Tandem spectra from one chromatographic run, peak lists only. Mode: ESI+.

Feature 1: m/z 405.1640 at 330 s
81.074  18
129.053  20
149.022  18
157.046  51
157.055  34
207.062  27
215.092  100
215.103  27
244.182  19
255.078  37
282.098  21
285.144  22
323.103  30
387.189  28

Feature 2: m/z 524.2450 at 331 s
114.090  65
116.106  61
149.025  79
207.058  60
238.145  65
268.207  82
350.717  62
381.797  73
393.200  100
425.142  72
435.234  91
463.209  60
490.221  61
495.275  63

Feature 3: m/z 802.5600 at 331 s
156.086  49
498.346  54
502.137  100
549.437  81
559.232  73
668.326  74
677.445  51
753.698  51
762.182  64
763.141  81
766.273  66
776.010  47
785.180  96
788.564  66

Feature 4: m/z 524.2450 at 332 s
100.119  44
114.091  67
233.160  44
265.101  49
269.076  50
278.083  44
291.221  44
371.118  49
382.662  49
392.285  55
435.328  75
494.283  47
494.762  54
507.187  100

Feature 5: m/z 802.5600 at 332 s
191.183  55
462.109  79
505.279  49
514.199  51
524.188  51
570.250  55
660.810  58
671.887  100
752.074  62
777.261  50
784.446  55
784.972  60
793.725  68
794.395  60

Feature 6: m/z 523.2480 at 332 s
109.106  66
114.089  68
216.153  53
243.046  56
255.082  50
301.090  71
305.110  52
375.103  61
379.083  67
422.175  100
477.118  52
494.271  100
494.775  89
506.313  56

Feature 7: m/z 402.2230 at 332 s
114.096  98
151.078  37
207.072  55
233.162  47
234.026  47
275.081  42
283.203  55
292.242  100
320.087  42
320.100  53
320.125  52
320.249  45
356.141  37
385.259  40

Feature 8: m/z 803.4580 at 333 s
84.079  1
217.090  1
282.148  1
370.179  1
387.192  1
398.030  1
403.095  1
435.218  1
576.243  1
578.253  1
633.274  1
743.252  2
749.026  1
803.463  100

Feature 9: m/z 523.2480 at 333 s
114.095  73
149.026  70
165.069  50
207.065  69
210.156  90
265.107  55
277.063  47
331.117  100
359.089  56
377.224  49
445.825  53
477.217  48
494.269  67
505.242  65

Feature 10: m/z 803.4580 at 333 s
396.201  1
433.227  1
479.164  1
517.105  1
518.115  1
545.278  1
546.240  1
590.167  2
638.344  1
659.982  2
722.271  1
756.381  1
760.230  1
803.462  100

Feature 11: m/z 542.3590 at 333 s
114.093  40
210.144  20
228.160  66
245.182  15
265.227  27
265.239  16
266.218  15
341.241  79
392.299  15
393.272  58
397.298  22
411.287  48
524.331  20
524.375  100

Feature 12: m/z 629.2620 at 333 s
196.181  45
197.185  45
207.070  93
223.153  43
262.153  66
318.128  60
393.293  69
425.960  45
479.835  39
523.313  87
564.912  46
566.448  100
579.073  39
620.933  50

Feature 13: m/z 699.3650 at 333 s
207.077  3
265.113  3
266.118  4
522.873  3
536.216  3
540.418  3
566.917  4
574.331  3
608.284  3
649.729  5
665.434  4
678.538  3
682.328  4
699.375  100

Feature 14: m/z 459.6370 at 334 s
112.112  43
113.065  59
114.088  70
149.028  61
197.057  57
211.189  43
289.144  64
302.083  59
321.139  48
323.232  55
364.132  50
378.131  100
378.145  70
378.204  46

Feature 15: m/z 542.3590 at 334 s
97.073  26
114.093  71
114.098  34
207.065  31
228.155  59
228.164  50
341.247  82
342.252  37
358.267  25
393.274  35
397.303  31
411.281  53
524.365  100
525.366  27

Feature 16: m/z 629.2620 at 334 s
98.041  90
174.139  52
233.156  53
243.125  62
348.220  54
453.363  63
471.302  53
482.381  64
518.296  100
526.240  68
576.398  55
581.206  63
581.443  93
621.910  99

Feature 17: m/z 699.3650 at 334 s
87.044  5
279.152  4
293.087  7
360.201  4
363.146  5
399.240  4
442.820  5
505.023  4
548.215  5
637.304  4
653.258  4
653.932  4
674.745  4
699.374  100

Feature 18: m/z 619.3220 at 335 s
207.158  59
380.232  49
380.277  49
468.245  51
483.250  84
502.301  100
502.899  52
503.308  99
519.265  58
548.105  47
551.369  47
576.281  46
576.867  72
600.951  70

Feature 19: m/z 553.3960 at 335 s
99.012  81
114.090  100
157.051  83
210.155  54
228.173  63
267.100  57
322.255  59
340.260  67
381.112  59
436.313  60
454.359  69
482.377  77
503.245  53
553.402  53

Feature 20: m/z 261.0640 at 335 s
129.073  36
131.082  79
135.086  31
141.108  52
151.047  63
156.078  100
157.060  47
171.088  60
171.119  49
180.089  43
214.079  58
218.087  37
233.025  34
243.190  33

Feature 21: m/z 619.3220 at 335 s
210.154  49
265.111  85
326.657  58
362.104  56
466.267  47
510.227  58
519.862  93
524.062  51
548.908  100
553.321  55
609.945  48
612.441  89
613.100  48
614.790  92

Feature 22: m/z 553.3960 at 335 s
114.095  56
182.160  46
247.176  99
268.213  100
319.173  53
335.117  62
337.033  49
340.265  53
377.300  55
424.833  54
473.376  47
493.206  52
544.904  77
545.372  72

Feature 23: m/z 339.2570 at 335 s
110.113  13
116.108  18
181.071  15
207.102  20
222.183  100
222.195  40
223.194  19
251.116  33
251.131  67
276.175  27
293.180  37
308.226  18
321.087  15
322.147  19

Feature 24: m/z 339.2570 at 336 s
98.097  12
100.090  14
109.066  16
118.015  18
148.118  14
181.130  12
222.162  14
222.186  84
240.204  50
248.072  15
251.121  100
251.136  54
293.166  31
293.180  35

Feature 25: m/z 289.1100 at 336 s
92.057  21
110.062  19
110.987  17
122.092  16
123.065  24
132.084  29
175.033  15
187.155  24
190.051  17
207.156  23
208.094  17
208.132  100
217.094  15
272.091  25

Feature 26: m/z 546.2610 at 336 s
114.090  56
178.126  31
179.108  35
207.063  41
210.154  81
265.113  74
288.167  37
423.822  37
424.828  37
446.838  36
525.879  38
529.233  51
529.394  72
541.739  100

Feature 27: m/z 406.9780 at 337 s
91.054  17
98.104  16
114.093  100
149.024  29
180.108  21
184.083  24
207.068  35
210.146  18
210.172  18
223.096  17
251.119  25
322.249  27
345.196  20
389.188  28

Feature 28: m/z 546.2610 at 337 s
111.052  37
114.091  81
149.024  60
207.065  42
231.180  46
265.103  100
265.116  51
277.171  43
283.153  62
327.240  52
465.215  36
517.278  51
529.221  53
534.714  58

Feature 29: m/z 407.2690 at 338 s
114.094  100
115.100  35
117.071  28
122.094  27
123.084  34
133.105  34
138.138  59
181.019  37
216.057  27
273.131  30
276.732  34
322.267  51
326.280  39
348.188  39

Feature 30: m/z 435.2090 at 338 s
80.058  45
112.113  97
114.091  83
173.085  62
191.119  47
207.065  100
210.148  49
237.127  47
251.092  58
288.143  66
290.171  42
311.230  63
357.215  42
408.305  48

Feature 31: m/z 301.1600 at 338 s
91.057  18
119.088  27
147.009  25
175.106  17
185.074  34
186.079  22
192.141  20
201.104  100
202.105  30
220.135  21
266.160  21
274.219  36
283.182  91
284.198  26

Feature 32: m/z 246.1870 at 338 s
79.057  4
110.027  6
124.086  4
134.095  7
135.104  20
145.096  5
149.136  6
159.075  4
159.122  4
161.097  5
164.145  100
165.148  7
187.110  4
205.094  5

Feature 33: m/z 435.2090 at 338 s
113.117  42
114.097  100
149.027  50
207.064  55
209.170  66
226.030  53
228.162  49
229.169  50
248.145  45
265.108  87
267.181  40
319.145  42
349.145  49
394.197  55

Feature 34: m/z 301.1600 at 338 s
135.120  17
174.133  26
175.105  15
185.071  32
186.096  35
192.152  26
201.104  90
203.119  15
220.134  17
241.116  25
274.236  19
283.184  100
284.177  17
284.196  15

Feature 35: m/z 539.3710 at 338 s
100.122  47
114.095  71
149.029  60
149.088  59
191.113  49
210.150  100
227.174  55
268.217  75
324.762  58
333.269  64
341.245  93
397.310  84
419.064  46
446.355  87

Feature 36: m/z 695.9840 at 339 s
341.242  20
354.245  13
444.840  12
453.839  20
501.867  12
510.893  21
511.375  16
566.920  14
623.958  22
630.458  20
686.996  54
687.502  40
687.997  18
695.978  100

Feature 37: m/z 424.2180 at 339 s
114.096  60
121.025  47
195.146  41
237.210  36
268.137  33
277.071  39
297.171  36
331.169  42
342.179  45
353.176  32
360.233  36
380.236  35
407.760  51
424.223  100

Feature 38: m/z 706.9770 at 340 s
209.073  11
287.117  6
517.744  6
521.881  6
577.902  6
577.918  6
584.926  7
595.317  9
634.950  7
690.119  10
697.981  7
698.495  8
699.006  11
706.986  100

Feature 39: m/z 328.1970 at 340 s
93.069  23
114.085  29
114.092  60
147.120  16
163.047  30
214.087  29
227.152  17
229.099  31
229.108  61
245.126  42
245.136  31
246.132  100
265.240  16
275.172  21

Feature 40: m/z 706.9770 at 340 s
228.157  7
302.159  6
340.175  6
585.413  17
634.459  7
634.953  13
643.909  11
664.318  9
677.400  7
697.978  6
697.999  7
698.480  27
698.984  9
706.986  100

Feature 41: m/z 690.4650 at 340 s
317.177  37
337.208  62
359.105  39
391.065  48
410.164  50
431.129  44
436.326  52
503.752  46
509.342  37
512.733  51
543.921  100
646.197  48
658.886  45
673.254  55

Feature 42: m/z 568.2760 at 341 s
149.028  48
195.094  100
207.072  53
245.181  66
273.153  80
337.255  59
384.164  54
426.653  48
433.206  62
452.279  65
463.511  47
473.350  92
523.284  47
551.218  60

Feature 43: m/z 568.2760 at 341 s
112.113  64
134.089  55
229.050  65
334.257  84
372.289  57
391.224  66
421.230  59
449.348  69
454.014  54
472.750  100
480.230  66
500.685  54
544.174  58
551.302  71

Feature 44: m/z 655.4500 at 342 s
228.167  64
323.187  50
341.249  57
367.969  41
381.265  40
393.286  36
411.285  77
454.335  80
524.810  48
531.973  56
597.338  45
612.425  35
637.464  100
639.251  46

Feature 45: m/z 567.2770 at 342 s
114.091  19
297.220  17
337.181  16
381.305  27
446.356  15
449.319  19
450.179  24
500.090  20
504.174  43
520.420  45
530.201  17
538.305  30
539.307  15
567.279  100

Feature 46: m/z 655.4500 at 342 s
228.162  40
245.192  48
251.095  64
265.108  45
340.263  38
341.243  43
454.331  90
524.361  44
525.369  36
609.164  46
633.314  38
637.448  85
637.473  100
638.462  59

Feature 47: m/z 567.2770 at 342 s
114.089  58
331.111  59
333.292  55
337.221  100
362.180  65
386.279  63
411.295  62
451.146  55
484.226  63
503.886  57
507.319  54
549.299  47
549.422  50
551.287  51

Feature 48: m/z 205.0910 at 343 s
79.056  36
105.070  33
115.054  34
119.087  27
133.064  100
133.074  39
133.102  37
147.082  41
160.066  34
161.067  38
175.050  65
189.070  36
189.092  56
190.081  99

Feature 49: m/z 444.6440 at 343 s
100.114  39
114.093  100
144.088  20
149.035  19
166.124  20
196.167  20
206.060  20
210.150  36
248.140  21
268.206  20
326.080  24
333.271  26
345.236  22
362.138  58

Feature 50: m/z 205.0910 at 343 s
105.074  29
117.074  47
133.066  100
134.069  31
158.059  34
161.073  31
161.095  51
175.055  50
178.087  32
189.093  30
190.077  58
191.080  41
203.088  37
205.094  28

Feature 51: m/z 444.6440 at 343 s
114.090  100
149.026  23
210.148  26
220.016  27
228.161  30
262.973  26
309.263  24
311.146  20
333.273  23
362.139  65
363.139  23
363.787  28
364.176  22
426.132  21

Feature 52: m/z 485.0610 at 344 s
221.166  70
251.136  43
319.157  46
326.161  54
340.272  47
363.111  65
397.106  100
398.226  57
400.069  45
404.166  51
440.149  54
454.241  49
454.753  63
464.315  53

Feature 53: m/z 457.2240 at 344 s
112.118  11
149.020  11
149.028  21
149.072  23
149.079  10
157.050  9
207.068  100
207.113  15
208.069  14
265.112  10
296.143  16
355.182  13
375.168  9
378.222  50

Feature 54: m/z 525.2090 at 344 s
114.089  9
184.132  5
204.094  6
207.071  5
209.174  7
225.046  6
246.721  5
261.155  5
276.724  6
360.286  7
377.219  100
378.216  14
423.188  6
508.320  7

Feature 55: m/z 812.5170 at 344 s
89.058  9
89.064  8
133.086  36
133.091  11
177.113  18
221.141  10
231.158  8
319.204  7
407.264  7
601.382  10
795.494  100
796.482  12
796.512  22
812.516  17

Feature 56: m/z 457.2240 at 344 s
149.025  70
149.063  19
149.073  91
207.068  100
207.119  45
208.070  19
229.049  17
252.087  17
265.111  21
285.080  14
348.186  16
355.188  23
378.218  24
378.235  22

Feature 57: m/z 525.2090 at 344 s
114.090  14
222.068  7
242.076  9
265.108  8
297.206  7
316.183  7
333.745  11
367.810  12
377.216  100
378.217  10
378.300  7
424.666  7
464.838  9
492.394  8

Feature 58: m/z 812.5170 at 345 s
89.061  17
131.076  10
133.087  68
177.118  35
221.136  17
231.156  15
275.197  20
319.213  15
328.129  9
439.053  9
557.367  11
795.494  100
796.500  44
812.515  66

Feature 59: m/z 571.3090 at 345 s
89.060  34
114.092  36
133.085  100
144.074  54
144.082  33
166.094  20
177.109  17
177.120  17
188.104  29
293.118  21
390.304  16
419.239  20
503.395  22
549.713  19

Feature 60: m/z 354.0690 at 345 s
114.092  10
121.030  10
130.029  29
148.038  23
149.025  100
176.071  12
190.114  14
191.094  15
196.176  11
225.979  18
233.076  9
249.156  11
273.160  27
336.094  9

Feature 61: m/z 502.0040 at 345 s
114.093  100
206.159  23
207.069  28
209.163  49
210.151  53
211.155  21
213.195  21
228.166  34
255.216  35
268.214  39
276.737  27
279.091  29
420.169  24
421.212  29

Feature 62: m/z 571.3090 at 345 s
114.097  74
131.078  89
133.082  71
144.074  100
215.139  64
329.928  77
340.266  81
446.366  84
479.125  62
490.154  78
500.840  87
509.288  66
511.423  67
553.319  70

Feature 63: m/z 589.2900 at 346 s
114.092  95
120.090  47
207.071  64
213.052  54
277.100  70
353.666  69
412.963  56
443.220  52
521.290  49
536.354  77
560.320  54
572.259  98
580.393  100
580.789  53

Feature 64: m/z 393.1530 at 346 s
90.966  51
126.139  39
148.128  41
149.021  35
149.029  100
181.111  45
202.136  51
231.140  36
290.113  42
291.724  34
295.139  36
312.161  40
347.186  45
376.183  43

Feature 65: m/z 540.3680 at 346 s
114.092  100
209.161  23
210.157  22
239.204  18
274.153  21
277.225  23
295.212  20
325.261  20
357.160  19
368.293  27
405.980  21
438.867  23
459.159  19
526.374  29

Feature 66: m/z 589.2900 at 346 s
258.896  93
276.199  63
279.203  69
308.118  70
322.724  82
438.227  72
467.001  100
479.857  65
483.241  68
496.340  67
502.111  96
503.677  64
550.387  92
560.119  63

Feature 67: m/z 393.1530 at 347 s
111.043  38
121.032  32
149.021  54
152.079  42
166.097  32
217.110  46
250.160  46
294.144  46
311.153  56
312.170  100
335.173  39
341.198  37
376.245  38
393.157  96

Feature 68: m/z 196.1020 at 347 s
72.941  11
82.030  54
114.055  100
181.089  6

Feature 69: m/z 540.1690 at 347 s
114.094  100
207.073  17
209.166  20
210.153  21
228.161  39
268.212  17
268.725  15
324.759  17
330.262  16
333.775  13
341.245  22
358.277  15
368.287  19
443.340  22

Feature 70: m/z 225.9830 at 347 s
98.969  54
127.060  17
142.089  16
181.088  14
182.097  20
182.104  23
183.115  19
184.119  22
191.111  24
196.111  63
196.125  30
198.125  18
210.127  100
211.137  76

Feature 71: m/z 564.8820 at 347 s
114.092  39
207.062  43
210.146  47
265.108  42
369.232  27
435.812  29
436.828  26
492.367  30
492.856  100
493.359  29
493.374  39
493.880  37
499.861  25
500.898  29

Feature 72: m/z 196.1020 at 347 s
72.937  6
82.030  37
83.088  6
114.056  100
115.058  11
167.076  5
169.077  4
181.092  5
194.107  4

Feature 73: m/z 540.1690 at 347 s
100.117  36
114.088  29
114.095  100
210.156  27
228.156  29
268.216  88
324.754  54
325.254  28
341.254  32
342.249  29
389.812  35
410.319  46
439.362  33
509.915  33

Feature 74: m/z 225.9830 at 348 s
91.054  15
98.960  14
99.967  13
133.103  14
142.069  16
161.036  14
167.103  15
182.100  31
184.094  15
185.114  34
196.106  25
196.114  100
211.133  41
224.148  16

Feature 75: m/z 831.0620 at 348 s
402.717  1
469.706  1
533.172  1
576.410  1
586.124  1
700.707  1
756.187  1
761.055  1
762.584  1
763.862  1
800.389  1
814.929  1
814.995  1
831.064  100

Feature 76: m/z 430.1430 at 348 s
114.094  5
149.025  43
150.029  5
207.065  100
208.070  17
221.065  4
229.046  4
236.102  4
265.108  5
316.142  5
348.109  5
348.124  6
349.116  5
357.303  5

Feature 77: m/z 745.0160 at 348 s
530.826  43
535.308  70
567.422  53
573.296  100
615.870  47
622.261  41
623.413  47
639.225  43
659.812  46
693.413  75
722.764  43
723.992  42
726.849  51
740.482  47

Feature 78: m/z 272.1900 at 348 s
100.076  100
117.075  10
128.051  6
145.075  7
146.064  7
153.027  10
160.091  18
160.101  16
160.128  8
171.125  10
202.123  7
209.050  8
235.190  7
257.087  6

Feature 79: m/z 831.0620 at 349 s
413.299  1
455.253  1
478.006  1
491.107  2
534.664  1
595.379  1
609.325  1
625.313  1
625.641  1
646.228  1
655.256  1
693.779  1
705.265  1
831.064  100

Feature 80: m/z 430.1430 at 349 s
100.110  6
125.061  7
149.024  61
149.034  16
157.058  8
207.066  100
208.070  9
229.045  6
265.103  6
287.165  14
305.161  9
349.120  8
349.190  8
393.219  9

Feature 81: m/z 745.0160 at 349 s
156.143  3
207.070  2
541.592  2
556.138  2
563.091  2
597.247  2
604.846  2
650.760  3
684.352  2
688.141  2
689.150  2
719.126  4
738.140  2
745.026  100

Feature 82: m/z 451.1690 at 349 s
114.092  100
156.139  78
204.149  69
249.125  78
273.090  60
273.105  87
280.136  65
281.149  82
353.092  59
355.943  84
375.285  62
390.270  61
393.154  85
415.205  87

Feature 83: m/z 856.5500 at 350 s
89.061  9
133.082  9
133.090  16
177.114  19
221.136  12
231.170  11
275.186  9
514.332  14
638.391  13
701.881  12
836.458  20
839.524  100
840.524  22
856.547  44

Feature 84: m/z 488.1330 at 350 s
100.118  24
114.092  100
210.147  25
226.192  46
250.116  32
250.129  55
265.106  29
265.116  23
273.198  38
279.128  34
285.753  24
323.240  22
406.156  27
415.317  21

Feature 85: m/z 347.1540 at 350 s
95.088  30
107.071  28
112.115  27
149.027  29
149.095  27
151.082  40
217.123  38
230.165  39
242.110  34
265.193  27
289.130  38
295.244  27
318.200  34
347.154  100

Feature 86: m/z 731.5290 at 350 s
344.317  52
457.115  67
510.341  53
526.359  57
600.965  93
601.338  70
647.453  66
665.893  56
701.478  63
710.516  55
714.149  68
720.964  78
723.052  57
723.531  100

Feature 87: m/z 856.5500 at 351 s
133.083  20
133.092  24
177.111  28
221.150  18
237.089  19
257.169  20
275.191  18
413.180  21
661.698  18
663.921  17
839.524  100
840.535  52
842.756  17
856.545  76

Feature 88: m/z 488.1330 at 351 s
100.120  40
114.094  100
183.168  62
213.200  35
221.093  41
221.191  37
227.172  49
228.164  42
265.104  37
265.117  37
268.217  68
284.252  40
326.268  61
471.319  37

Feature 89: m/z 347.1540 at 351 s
105.041  42
121.103  46
129.077  69
171.077  97
179.075  56
195.129  44
199.149  47
255.106  42
258.091  41
287.161  43
288.134  45
289.129  50
289.148  61
347.153  100

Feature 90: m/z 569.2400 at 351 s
100.116  16
207.065  22
265.105  11
266.217  15
314.058  14
342.275  19
342.330  21
421.236  100
427.244  15
433.906  13
439.319  17
487.379  13
551.313  12
551.338  13

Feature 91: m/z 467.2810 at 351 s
207.067  6
210.148  7
220.959  9
239.092  7
266.248  81
267.249  16
277.225  5
284.260  100
285.264  16
340.107  6
351.679  6
432.176  6
449.246  7
449.300  12

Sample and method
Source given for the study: cover crops
Preparation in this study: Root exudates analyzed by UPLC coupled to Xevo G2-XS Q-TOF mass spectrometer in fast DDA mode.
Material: root exudate
Title: CoverCrop RootExudates LCMS/MS DDA
